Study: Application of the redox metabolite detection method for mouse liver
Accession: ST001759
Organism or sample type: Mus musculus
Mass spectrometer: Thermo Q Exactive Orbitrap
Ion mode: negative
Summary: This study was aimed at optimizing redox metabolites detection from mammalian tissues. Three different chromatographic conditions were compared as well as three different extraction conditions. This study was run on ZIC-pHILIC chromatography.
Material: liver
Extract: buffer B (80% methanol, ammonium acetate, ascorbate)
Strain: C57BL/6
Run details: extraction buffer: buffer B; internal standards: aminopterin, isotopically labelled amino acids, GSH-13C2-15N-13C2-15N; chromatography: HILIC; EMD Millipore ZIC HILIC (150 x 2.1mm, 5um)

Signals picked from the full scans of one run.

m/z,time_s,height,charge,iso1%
88.040,9,1.3e5,-,-
294.831,14,3.9e4,-,-
160.950,15,2.2e4,-,-
88.040,20,1.1e5,-,-
86.000,21,1.4e5,-,-
260.880,21,2.8e4,-,-
130.087,24,2.4e4,-,-
125.097,26,2.2e4,-,-
96.977,27,8.3e4,-,-
159.103,27,2.2e4,-,-
93.019,30,3.0e4,-,-
180.989,30,2.9e4,-,-
114.056,30,2.5e4,-,-
83.014,30,2.3e4,-,-
116.035,30,2.2e4,-,-
250.153,30,2.2e4,-,-
95.986,32,2.7e4,-,-
154.943,35,3.0e4,-,-
197.155,35,2.9e4,-,-
130.993,35,2.4e4,-,-
141.019,36,2.5e4,-,-
192.103,39,2.4e4,-,-
130.087,41,2.5e4,-,-
221.182,46,3.2e4,-,-
115.004,49,2.9e4,-,-
92.025,49,2.5e4,-,-
140.035,52,2.3e4,-,-
136.974,55,2.7e4,-,-
262.153,59,2.6e4,-,-
232.925,61,3.9e4,-,-
273.883,61,2.2e4,-,-
294.904,62,4.0e4,-,-
114.020,62,2.3e4,-,-
156.943,62,2.2e4,-,-
116.072,65,2.6e4,-,-
83.014,65,2.5e4,-,-
222.915,68,2.7e4,-,-
93.019,68,2.5e4,-,-
72.970,71,2.6e4,-,-
220.887,73,2.6e4,-,-
